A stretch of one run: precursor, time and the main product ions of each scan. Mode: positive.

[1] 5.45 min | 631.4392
* 89.055 -> 3
* 103.070 -> 3
* 133.083 -> 7
* 134.084 -> 3
* 155.093 -> 4
* 177.112 -> 2
* 179.107 -> 2
* 195.148 -> 3
* 201.154 -> 2
* 232.122 -> 3
* 248.208 -> 2
* 305.160 -> 2
* 309.281 -> 2
* 311.295 -> 10
* 447.299 -> 2
* 627.387 -> 2
* 628.278 -> 2
* 628.414 -> 8
* 629.324 -> 2
* 629.452 -> 11
* 629.893 -> 4
* 631.439 -> 100

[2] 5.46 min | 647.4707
* 337.105 -> 3
* 644.428 -> 1
* 645.466 -> 1
* 647.471 -> 100

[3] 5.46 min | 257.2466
* 83.080 -> 5
* 85.091 -> 5
* 86.098 -> 6
* 89.057 -> 6
* 97.096 -> 10
* 103.067 -> 6
* 107.082 -> 5
* 109.058 -> 5
* 111.114 -> 5
* 113.087 -> 5
* 133.085 -> 6
* 171.126 -> 5
* 171.980 -> 4
* 177.155 -> 8
* 182.126 -> 7
* 195.179 -> 7
* 198.105 -> 4
* 199.196 -> 6
* 201.179 -> 8
* 215.197 -> 15
* 219.195 -> 5
* 257.249 -> 100

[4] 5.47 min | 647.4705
* 337.106 -> 4
* 527.395 -> 1
* 644.459 -> 1
* 645.411 -> 1
* 645.449 -> 1
* 647.470 -> 100

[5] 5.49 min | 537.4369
* 85.096 -> 12
* 89.055 -> 85
* 113.127 -> 11
* 133.082 -> 100
* 177.110 -> 52
* 178.114 -> 10
* 299.291 -> 15
* 307.108 -> 14
* 327.202 -> 35
* 328.209 -> 13
* 343.322 -> 10
* 363.173 -> 48
* 364.176 -> 13
* 419.236 -> 39
* 420.234 -> 12
* 475.299 -> 38
* 476.299 -> 13
* 493.332 -> 14
* 497.278 -> 19
* 535.355 -> 27
* 535.399 -> 35
* 537.440 -> 55

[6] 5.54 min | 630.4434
* 99.076 -> 15
* 117.086 -> 51
* 118.089 -> 13
* 157.100 -> 34
* 175.130 -> 56
* 186.122 -> 100
* 215.144 -> 56
* 233.175 -> 15
* 244.166 -> 33
* 273.187 -> 22
* 291.216 -> 20
* 302.210 -> 20
* 331.216 -> 12
* 389.256 -> 25
* 425.383 -> 14
* 447.289 -> 40
* 563.379 -> 15
* 603.395 -> 14
* 621.420 -> 19
* 627.415 -> 24
* 627.448 -> 33
* 628.463 -> 12

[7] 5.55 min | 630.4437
* 81.027 -> 20
* 99.075 -> 12
* 117.088 -> 88
* 157.100 -> 23
* 157.122 -> 18
* 175.130 -> 50
* 177.113 -> 12
* 186.122 -> 100
* 215.143 -> 89
* 233.171 -> 24
* 244.163 -> 61
* 273.185 -> 30
* 313.199 -> 16
* 331.223 -> 18
* 389.254 -> 18
* 426.386 -> 12
* 441.332 -> 11
* 447.293 -> 36
* 505.342 -> 13
* 563.379 -> 14
* 627.453 -> 36
* 628.458 -> 20

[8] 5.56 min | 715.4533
* 89.055 -> 2
* 133.083 -> 5
* 147.098 -> 3
* 210.119 -> 3
* 311.229 -> 2
* 311.294 -> 23
* 312.295 -> 5
* 321.225 -> 2
* 331.165 -> 2
* 370.733 -> 2
* 397.264 -> 2
* 450.237 -> 2
* 613.391 -> 2
* 704.458 -> 2
* 704.491 -> 2
* 711.536 -> 2
* 712.406 -> 2
* 712.462 -> 2
* 712.542 -> 9
* 712.972 -> 14
* 713.476 -> 10
* 715.453 -> 100

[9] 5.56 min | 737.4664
* 131.070 -> 3
* 133.085 -> 3
* 147.099 -> 2
* 249.157 -> 2
* 261.114 -> 2
* 287.145 -> 2
* 311.296 -> 12
* 312.302 -> 2
* 377.235 -> 2
* 397.300 -> 2
* 717.413 -> 2
* 727.987 -> 2
* 733.440 -> 2
* 733.519 -> 2
* 734.533 -> 4
* 734.785 -> 2
* 734.990 -> 12
* 735.389 -> 13
* 735.492 -> 14
* 735.570 -> 2
* 735.919 -> 2
* 737.466 -> 100

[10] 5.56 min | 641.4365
* 165.039 -> 2
* 186.123 -> 5
* 233.175 -> 2
* 260.150 -> 2
* 302.202 -> 2
* 311.300 -> 2
* 325.198 -> 6
* 337.104 -> 6
* 339.227 -> 2
* 347.178 -> 2
* 389.176 -> 2
* 483.371 -> 2
* 500.316 -> 2
* 505.339 -> 2
* 534.345 -> 2
* 595.867 -> 2
* 621.489 -> 2
* 638.363 -> 2
* 638.422 -> 2
* 639.447 -> 6
* 639.873 -> 3
* 641.436 -> 100

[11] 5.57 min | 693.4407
* 89.055 -> 4
* 133.085 -> 1
* 159.114 -> 1
* 166.086 -> 2
* 177.112 -> 2
* 221.135 -> 1
* 261.113 -> 1
* 276.156 -> 1
* 311.295 -> 16
* 312.298 -> 2
* 337.107 -> 1
* 425.323 -> 1
* 443.388 -> 1
* 682.950 -> 1
* 689.971 -> 1
* 690.446 -> 1
* 690.476 -> 2
* 690.963 -> 10
* 691.373 -> 4
* 691.466 -> 13
* 691.551 -> 1
* 693.438 -> 100

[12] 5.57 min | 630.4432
* 81.025 -> 52
* 99.077 -> 25
* 115.070 -> 49
* 117.088 -> 68
* 157.099 -> 58
* 157.117 -> 45
* 175.129 -> 83
* 186.122 -> 100
* 215.145 -> 54
* 233.174 -> 52
* 244.168 -> 50
* 273.187 -> 69
* 389.249 -> 45
* 425.346 -> 44
* 439.364 -> 32
* 440.362 -> 27
* 447.294 -> 53
* 505.333 -> 60
* 561.361 -> 30
* 564.417 -> 28
* 627.432 -> 49
* 628.431 -> 24

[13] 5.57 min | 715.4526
* 87.075 -> 3
* 117.089 -> 2
* 131.090 -> 2
* 133.082 -> 7
* 144.077 -> 3
* 178.114 -> 3
* 205.141 -> 2
* 233.171 -> 2
* 247.136 -> 3
* 267.266 -> 3
* 283.263 -> 2
* 304.181 -> 3
* 311.295 -> 15
* 337.109 -> 3
* 517.368 -> 3
* 711.542 -> 6
* 712.541 -> 3
* 712.604 -> 2
* 712.976 -> 15
* 713.467 -> 11
* 713.524 -> 7
* 715.453 -> 100

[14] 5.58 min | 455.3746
* 81.023 -> 13
* 81.065 -> 17
* 95.080 -> 15
* 115.111 -> 11
* 125.092 -> 10
* 126.095 -> 11
* 149.057 -> 9
* 153.086 -> 9
* 173.153 -> 16
* 188.127 -> 77
* 189.163 -> 9
* 206.137 -> 14
* 395.301 -> 8
* 419.328 -> 9
* 421.371 -> 9
* 435.327 -> 37
* 436.324 -> 19
* 437.334 -> 12
* 439.358 -> 8
* 453.295 -> 10
* 453.342 -> 69
* 455.371 -> 100

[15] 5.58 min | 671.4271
* 133.083 -> 2
* 155.103 -> 1
* 163.071 -> 1
* 194.120 -> 1
* 205.138 -> 1
* 210.117 -> 1
* 311.295 -> 19
* 312.296 -> 3
* 392.392 -> 1
* 409.283 -> 1
* 448.705 -> 1
* 651.444 -> 2
* 660.435 -> 2
* 660.934 -> 2
* 667.510 -> 2
* 667.784 -> 1
* 668.485 -> 3
* 668.632 -> 1
* 668.945 -> 6
* 669.453 -> 12
* 669.533 -> 1
* 671.428 -> 100

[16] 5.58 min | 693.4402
* 89.055 -> 4
* 103.065 -> 2
* 191.125 -> 2
* 191.792 -> 2
* 200.155 -> 2
* 227.124 -> 2
* 231.135 -> 2
* 232.128 -> 3
* 277.219 -> 2
* 307.221 -> 2
* 309.698 -> 2
* 311.186 -> 2
* 311.295 -> 7
* 312.296 -> 2
* 383.203 -> 2
* 519.329 -> 2
* 690.413 -> 3
* 690.491 -> 4
* 690.957 -> 9
* 691.395 -> 3
* 691.454 -> 10
* 693.440 -> 100

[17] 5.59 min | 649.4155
* 108.077 -> 2
* 115.070 -> 2
* 117.084 -> 4
* 133.082 -> 2
* 175.129 -> 2
* 311.292 -> 12
* 312.300 -> 7
* 337.105 -> 36
* 338.110 -> 6
* 646.438 -> 3
* 646.937 -> 10
* 647.438 -> 10
* 649.415 -> 100

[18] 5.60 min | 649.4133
* 89.055 -> 2
* 95.081 -> 2
* 101.093 -> 2
* 206.143 -> 2
* 311.298 -> 16
* 337.103 -> 42
* 338.109 -> 5
* 466.305 -> 2
* 638.923 -> 2
* 646.451 -> 3
* 646.936 -> 4
* 647.399 -> 2
* 647.449 -> 7
* 647.908 -> 2
* 649.414 -> 100

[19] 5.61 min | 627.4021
* 81.025 -> 2
* 89.054 -> 3
* 101.090 -> 2
* 115.070 -> 5
* 117.086 -> 3
* 133.085 -> 3
* 156.091 -> 2
* 185.114 -> 15
* 214.137 -> 5
* 243.155 -> 3
* 244.166 -> 2
* 272.178 -> 3
* 311.297 -> 14
* 569.313 -> 2
* 616.908 -> 3
* 624.031 -> 15
* 624.422 -> 2
* 624.471 -> 2
* 624.919 -> 7
* 625.031 -> 3
* 625.443 -> 8
* 627.402 -> 100

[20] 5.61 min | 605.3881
* 87.037 -> 3
* 89.055 -> 3
* 133.083 -> 2
* 143.105 -> 1
* 166.086 -> 2
* 168.107 -> 1
* 175.124 -> 1
* 180.008 -> 1
* 254.152 -> 1
* 261.102 -> 2
* 272.174 -> 2
* 311.299 -> 10
* 312.300 -> 5
* 313.300 -> 1
* 365.139 -> 6
* 425.345 -> 3
* 443.342 -> 1
* 594.901 -> 2
* 602.450 -> 2
* 602.904 -> 6
* 603.417 -> 6
* 605.389 -> 100

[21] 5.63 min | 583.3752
* 111.113 -> 2
* 117.087 -> 1
* 127.070 -> 2
* 167.115 -> 1
* 177.102 -> 1
* 178.111 -> 1
* 221.132 -> 1
* 311.288 -> 8
* 312.295 -> 5
* 312.330 -> 2
* 332.327 -> 1
* 333.209 -> 1
* 339.264 -> 1
* 355.315 -> 1
* 464.263 -> 1
* 558.015 -> 1
* 580.425 -> 3
* 580.902 -> 4
* 581.329 -> 6
* 581.395 -> 3
* 581.448 -> 4
* 583.375 -> 100

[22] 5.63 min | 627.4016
* 99.077 -> 9
* 115.071 -> 11
* 117.090 -> 7
* 125.089 -> 6
* 159.112 -> 8
* 175.137 -> 8
* 265.132 -> 6
* 272.175 -> 7
* 273.182 -> 6
* 311.296 -> 11
* 445.273 -> 8
* 447.299 -> 10
* 469.325 -> 7
* 561.367 -> 6
* 624.032 -> 86
* 624.362 -> 8
* 624.414 -> 13
* 624.480 -> 14
* 624.915 -> 21
* 625.038 -> 23
* 625.432 -> 20
* 627.409 -> 100

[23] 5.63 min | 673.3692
* 133.083 -> 7
* 146.091 -> 6
* 261.196 -> 5
* 301.188 -> 6
* 307.097 -> 6
* 337.119 -> 5
* 340.170 -> 5
* 365.138 -> 10
* 371.203 -> 5
* 385.131 -> 5
* 407.207 -> 21
* 409.360 -> 7
* 582.407 -> 6
* 600.302 -> 5
* 617.318 -> 9
* 617.432 -> 5
* 670.455 -> 100
* 670.955 -> 73
* 671.394 -> 8
* 671.454 -> 44
* 671.513 -> 11
* 673.367 -> 67

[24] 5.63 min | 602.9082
* 87.039 -> 26
* 101.092 -> 30
* 108.083 -> 22
* 122.069 -> 17
* 135.111 -> 19
* 161.095 -> 27
* 161.124 -> 26
* 175.133 -> 29
* 176.131 -> 14
* 261.108 -> 20
* 261.133 -> 16
* 295.172 -> 14
* 311.294 -> 43
* 313.295 -> 16
* 365.138 -> 28
* 411.387 -> 29
* 440.357 -> 15
* 599.408 -> 61
* 599.451 -> 100
* 600.443 -> 56
* 601.204 -> 15
* 602.910 -> 32

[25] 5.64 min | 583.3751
* 101.056 -> 2
* 109.063 -> 1
* 147.099 -> 2
* 155.098 -> 2
* 193.135 -> 2
* 231.212 -> 2
* 261.141 -> 2
* 291.191 -> 2
* 305.176 -> 2
* 311.298 -> 10
* 312.304 -> 2
* 511.289 -> 2
* 550.377 -> 2
* 558.019 -> 3
* 573.389 -> 2
* 580.372 -> 2
* 580.448 -> 2
* 580.898 -> 4
* 581.330 -> 1
* 581.409 -> 5
* 581.467 -> 2
* 583.374 -> 100

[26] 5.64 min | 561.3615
* 108.081 -> 2
* 161.091 -> 1
* 166.137 -> 2
* 180.088 -> 2
* 203.179 -> 2
* 207.134 -> 1
* 215.128 -> 1
* 232.126 -> 2
* 234.078 -> 1
* 267.180 -> 2
* 311.292 -> 16
* 312.296 -> 3
* 313.299 -> 2
* 411.373 -> 1
* 413.373 -> 2
* 517.403 -> 1
* 542.435 -> 2
* 558.367 -> 3
* 558.405 -> 2
* 559.336 -> 2
* 559.387 -> 7
* 561.360 -> 100

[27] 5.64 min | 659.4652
* 99.074 -> 26
* 117.086 -> 82
* 157.104 -> 39
* 175.131 -> 39
* 186.122 -> 71
* 215.146 -> 99
* 223.093 -> 25
* 233.168 -> 24
* 244.162 -> 71
* 273.185 -> 61
* 313.199 -> 29
* 323.069 -> 32
* 380.740 -> 26
* 387.230 -> 24
* 389.252 -> 33
* 447.290 -> 47
* 505.342 -> 46
* 603.405 -> 25
* 621.417 -> 31
* 656.421 -> 50
* 656.538 -> 37
* 657.458 -> 100

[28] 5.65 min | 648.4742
* 87.040 -> 9
* 99.076 -> 6
* 101.091 -> 6
* 108.081 -> 25
* 115.073 -> 10
* 117.086 -> 26
* 133.085 -> 5
* 137.102 -> 19
* 146.108 -> 9
* 157.104 -> 6
* 166.123 -> 8
* 175.130 -> 35
* 204.157 -> 14
* 233.176 -> 22
* 278.998 -> 15
* 309.224 -> 5
* 337.105 -> 100
* 338.109 -> 13
* 465.184 -> 8
* 645.430 -> 8
* 645.469 -> 12
* 646.480 -> 7

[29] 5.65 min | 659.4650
* 81.025 -> 25
* 115.070 -> 16
* 117.087 -> 82
* 133.078 -> 20
* 137.103 -> 14
* 157.102 -> 52
* 175.130 -> 41
* 186.123 -> 100
* 206.140 -> 14
* 215.145 -> 67
* 233.172 -> 52
* 244.167 -> 64
* 273.188 -> 42
* 389.251 -> 37
* 401.211 -> 30
* 409.265 -> 14
* 447.294 -> 42
* 505.339 -> 15
* 621.422 -> 18
* 639.444 -> 22
* 657.428 -> 32
* 657.482 -> 77

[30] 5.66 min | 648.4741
* 87.038 -> 10
* 99.077 -> 11
* 108.081 -> 30
* 115.072 -> 17
* 117.087 -> 56
* 137.103 -> 28
* 157.118 -> 9
* 159.134 -> 6
* 166.125 -> 21
* 175.131 -> 46
* 195.144 -> 7
* 204.151 -> 16
* 233.174 -> 40
* 262.198 -> 6
* 337.104 -> 100
* 338.111 -> 13
* 367.268 -> 9
* 425.311 -> 6
* 484.362 -> 6
* 521.253 -> 7
* 645.479 -> 8
* 646.484 -> 6

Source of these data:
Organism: Homo sapiens
Instrument: maXis
Material: skin
Clinical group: healthy
Study: DrugMetabolism
Repository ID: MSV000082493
